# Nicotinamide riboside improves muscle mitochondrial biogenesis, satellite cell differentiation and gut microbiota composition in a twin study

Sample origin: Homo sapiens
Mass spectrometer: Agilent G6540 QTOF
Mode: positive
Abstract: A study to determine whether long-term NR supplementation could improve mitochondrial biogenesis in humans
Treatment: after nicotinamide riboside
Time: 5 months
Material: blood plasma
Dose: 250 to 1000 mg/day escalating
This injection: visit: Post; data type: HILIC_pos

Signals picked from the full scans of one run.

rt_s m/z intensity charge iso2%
27 573.452 9.8e3 - -
27 464.213 9.7e3 - -
27 597.506 8.9e3 - -
27 581.239 8.9e3 1 -
27 297.243 8.3e3 1 -
27 386.218 7.8e3 - -
27 624.319 7.2e3 1 -
27 430.244 6.7e3 - -
27 450.233 6.6e3 - -
27 888.444 5.7e3 - -
27 591.463 5.7e3 - -
27 475.298 5.4e3 - -
27 694.329 5.3e3 - -
27 635.464 5.2e3 1 -
27 401.267 5.1e3 - -
27 352.321 5.0e3 - -
27 712.339 4.9e3 - -
27 315.253 4.0e3 - -
27 342.191 3.7e3 - -
27 581.511 3.5e3 - -
27 347.171 3.5e3 - -
27 633.449 3.4e3 1 -
27 277.216 3.3e3 - -
27 474.271 3.0e3 - -
27 435.346 2.9e3 - -
27 870.432 2.7e3 - -
27 621.513 2.4e3 - -
27 589.446 2.4e3 - -
28 286.145 6.6e5 1 2
28 320.171 1.0e5 1 4
28 424.363 1.7e4 1 -
28 468.390 1.4e4 1 -
28 521.420 1.1e4 1 -
28 380.337 1.1e4 1 -
28 201.055 9.2e3 - -
28 295.227 8.1e3 - -
28 617.476 7.7e3 1 -
28 641.545 7.7e3 1 -
28 556.296 6.8e3 1 -
28 639.530 6.7e3 - -
28 496.276 6.5e3 - -
28 198.185 5.8e3 - -
28 99.044 5.5e3 - -
28 326.305 5.1e3 - -
28 303.144 5.1e3 - -
28 540.445 5.1e3 1 -
28 836.462 4.3e3 - -
28 344.198 4.0e3 - -
28 541.291 3.8e3 - -
28 637.512 3.3e3 - -
28 540.301 3.2e3 - -
28 363.310 3.2e3 - -
28 313.237 3.1e3 - -
28 523.434 2.8e3 - -
28 497.423 2.4e3 - -
29 183.078 1.4e4 - -
29 512.416 1.2e4 1 -
29 302.139 9.2e3 - -
29 324.202 9.0e3 - -
29 272.129 8.8e3 - -
29 415.212 8.2e3 - -
29 556.443 7.4e3 - -
29 239.128 5.5e3 - -
29 672.379 5.4e3 - -
29 698.360 5.3e3 - -
29 432.239 5.2e3 - -
29 158.154 5.0e3 - -
29 315.195 4.6e3 - -
29 628.352 4.1e3 - -
29 163.075 3.6e3 - -
29 584.473 3.2e3 - -
29 387.193 6.2e4 1 -
29 207.159 3.8e4 - -
29 471.347 2.9e4 1 -
29 200.165 1.9e4 - -
29 431.316 1.5e4 1 -
29 431.232 1.1e4 - -
29 457.332 7.8e3 1 -
29 636.359 7.5e3 1 -
29 109.101 7.4e3 - -
29 315.134 6.0e3 - -
29 600.469 4.7e3 - -
29 760.431 4.7e3 1 -
29 127.112 4.4e3 - -
29 73.065 4.2e3 - -
29 764.409 3.7e3 - -
29 508.309 3.2e3 - -
29 848.483 3.0e3 - -
29 644.495 2.8e3 - -
30 182.058 1.9e4 - -
30 165.031 1.2e4 - -
30 338.181 1.0e4 1 -
30 224.186 6.1e3 - -
30 388.394 5.9e3 - -
30 288.254 4.2e3 - -
30 406.208 3.9e3 - -
30 514.286 9.8e4 1 6
30 655.317 1.8e4 1 -
30 762.412 7.9e3 - -
30 436.254 7.5e3 - -
30 564.301 5.3e3 - -
30 470.260 3.8e3 - -
30 419.228 3.0e3 - -
31 266.161 3.8e4 - -
31 249.134 3.6e4 - -
31 512.271 2.8e3 1 -
32 284.331 1.0e4 1 -
32 473.328 8.8e3 1 -
32 354.101 7.0e3 - -
32 312.362 5.4e3 - -
32 547.220 3.8e3 - -
32 452.213 3.2e3 - -
32 301.119 2.9e3 - -
32 304.301 2.7e3 - -
32 318.134 1.3e4 1 -
32 277.097 6.5e3 - -
32 240.145 4.6e3 - -
32 396.223 4.4e3 - -
32 211.144 3.8e3 - -
33 195.088 8.7e4 - -
33 307.201 5.7e3 - -
33 289.119 3.9e3 - -
33 193.143 3.1e3 - -
34 198.053 5.7e4 - -
34 181.026 3.6e4 - -
34 363.217 1.3e4 - -
34 225.064 9.9e3 - -
34 370.208 6.0e3 1 -
34 400.378 5.3e3 - -
34 202.087 4.1e3 - -
35 294.110 5.9e3 - -
35 597.364 5.7e3 1 -
35 372.347 5.5e3 1 -
35 595.348 2.7e3 - -
35 271.206 2.4e3 - -
35 114.091 3.2e6 1 -
35 227.176 3.9e5 - -
35 79.054 6.4e3 - -
35 69.070 6.3e3 - -
35 96.081 5.5e3 - -
35 776.539 3.6e3 1 -
36 583.255 1.3e4 - -
36 220.146 6.9e3 - -
36 210.222 6.4e3 - -
37 333.145 1.1e4 1 -
37 158.118 4.3e3 - -
37 284.171 1.0e4 - -
37 267.144 9.8e3 - -
37 132.102 3.6e3 - -
37 430.385 3.0e3 - -
37 402.358 2.7e3 - -
38 460.275 1.5e4 1 -
38 103.955 3.2e3 - -
38 584.262 2.3e4 - -
38 585.269 2.1e4 1 7
38 665.246 1.6e4 1 12
38 166.159 1.0e4 - -
38 144.982 9.6e3 1 44
38 144.102 7.5e3 - -
38 184.206 4.2e3 - -
38 156.103 2.6e3 - -
39 181.072 1.7e4 1 -
39 228.232 1.2e4 1 -
39 874.668 1.0e4 1 -
39 876.683 9.7e3 1 -
39 872.652 9.2e3 1 -
39 878.697 5.5e3 1 -
39 538.483 3.6e3 - -
39 900.684 2.7e3 1 -
39 902.699 2.6e3 1 -
40 818.607 2.3e5 1 -
40 790.576 1.4e5 1 -
40 854.571 6.9e4 1 -
40 816.591 5.4e4 1 -
40 856.583 3.3e4 1 -
40 848.651 2.5e4 1 -
40 846.636 2.1e4 - -
40 850.667 1.8e4 1 21
40 858.598 1.4e4 1 -
40 100.075 1.4e4 - -
40 860.615 1.2e4 1 -
40 862.632 1.1e4 1 -
40 844.620 1.0e4 - -
40 878.570 6.7e3 - -
40 880.582 5.6e3 - -
40 212.119 4.8e3 - -
40 882.597 3.0e3 - -
40 884.615 2.4e3 - -
40 834.602 7.6e5 1 29
40 794.607 6.0e5 1 -
40 766.577 4.6e5 1 -
40 792.592 3.3e5 1 -
40 832.587 2.8e5 1 -
40 830.571 1.1e5 1 -
40 130.159 5.6e4 1 -
40 764.560 5.3e4 1 -
40 828.553 1.3e4 1 -
40 1558.164 4.1e3 - -
41 806.571 2.9e6 1 -
41 808.585 1.6e6 1 -
